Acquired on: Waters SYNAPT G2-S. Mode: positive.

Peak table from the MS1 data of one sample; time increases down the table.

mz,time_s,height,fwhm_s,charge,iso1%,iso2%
261.123,157,5.7e2,25,-,-,-
146.096,157,5.2e2,15,-,-,-
538.165,157,5.1e2,10,-,-,-
274.165,157,4.9e2,5,-,-,-
275.078,157,4.9e2,9,-,-,-
249.126,157,4.8e2,9,-,-,-
251.139,158,1.5e3,29,1,20,20
835.241,158,1.4e3,17,1,32,-
148.112,158,1.0e3,18,-,-,-
156.066,158,8.1e2,11,-,-,-
318.097,158,6.9e2,16,-,-,-
836.239,158,5.9e2,31,-,-,-
133.032,158,5.1e2,44,-,-,-
144.138,158,4.8e2,32,-,-,-
179.118,159,2.1e3,5,-,-,-
761.218,159,1.5e3,21,-,-,-
330.153,159,5.3e2,8,-,-,-
220.096,159,5.2e2,19,-,-,-
160.043,159,5.1e2,30,-,-,-
170.117,159,4.9e2,13,-,-,-
219.113,160,1.2e3,39,-,-,-
191.118,160,1.2e3,18,-,-,-
161.136,160,8.5e2,33,-,-,-
808.750,160,8.4e2,13,2,54,-
309.146,160,6.9e2,11,-,-,-
121.101,160,5.9e2,45,-,-,-
171.085,160,5.8e2,25,-,-,-
175.123,161,2.7e3,17,1,11,-
237.123,161,2.3e3,21,1,18,-
808.252,161,2.1e3,11,2,50,-
186.112,161,1.6e3,23,-,-,-
165.058,161,1.4e3,26,-,-,-
164.057,161,6.4e2,19,-,-,-
233.128,161,6.4e2,24,-,-,-
163.112,161,6.4e2,10,-,-,-
148.076,161,5.0e2,20,-,-,-
170.092,162,2.0e3,34,-,-,-
192.102,162,1.8e3,18,-,-,-
116.046,162,1.5e3,13,-,-,-
234.149,162,1.2e3,6,-,-,-
101.059,162,1.1e3,10,-,-,-
255.134,162,9.6e2,9,-,-,-
244.154,162,7.7e2,7,-,-,-
217.097,162,4.9e2,16,-,-,-
729.229,163,1.8e3,9,2,71,-
183.068,163,1.6e3,21,-,-,-
227.127,163,7.3e2,6,-,-,-
355.052,163,5.8e2,14,-,-,-
338.110,163,5.3e2,7,-,-,-
650.710,163,5.1e2,9,2,125,-
191.107,164,8.6e2,6,-,-,-
209.117,164,7.2e2,6,-,-,-
791.215,165,4.9e2,9,-,-,-
126.022,166,2.3e3,40,-,-,-
387.123,166,5.8e2,8,-,-,-
271.060,168,2.1e3,28,1,28,-
127.086,168,7.5e2,16,-,-,-
197.093,168,6.2e2,13,-,-,-
178.105,169,1.0e3,22,1,23,-
359.124,169,8.0e2,7,-,-,-
177.127,169,5.9e2,16,-,-,-
270.170,170,2.5e3,8,1,19,-
109.065,170,1.8e3,7,1,13,-
184.097,170,1.2e3,7,-,-,-
177.128,170,6.2e2,6,-,-,-
175.071,170,5.0e2,22,-,-,-
252.159,171,2.1e3,7,-,-,-
178.054,171,1.1e3,15,-,-,-
135.117,171,4.8e2,6,-,-,-
122.060,172,6.6e2,15,-,-,-
279.093,172,5.4e2,19,-,-,-
149.071,173,6.5e2,13,-,-,-
715.054,173,5.8e2,10,-,-,-
104.107,173,5.4e2,10,-,-,-
792.568,173,4.8e2,19,-,-,-
603.065,174,7.0e2,21,-,-,-
158.060,174,5.1e2,17,-,-,-
135.055,175,1.7e3,14,-,-,-
106.029,175,7.1e2,9,-,-,-
233.092,176,2.1e3,9,-,-,-
419.550,176,6.4e2,10,-,-,-
311.549,176,5.2e2,19,-,-,-
126.055,177,2.0e3,19,-,-,-
181.061,177,1.6e3,23,-,-,-
226.144,177,1.5e3,8,-,-,-
821.068,178,1.0e3,18,-,-,-
717.059,178,5.2e2,21,-,-,-
501.053,180,2.6e3,22,1,17,-
150.078,180,2.3e3,21,-,-,-
391.053,180,1.8e3,23,-,-,-
195.113,180,1.7e3,12,1,16,-
608.057,180,1.3e3,19,-,-,-
604.063,180,1.2e3,17,-,-,-
472.554,180,1.2e3,19,-,-,-
447.051,180,1.2e3,20,-,-,-
660.063,180,4.9e2,21,-,-,-
606.060,181,1.6e3,19,-,-,-
393.050,182,1.9e3,17,1,14,50
553.057,182,1.3e3,19,-,-,-
442.059,182,1.2e3,22,1,44,-
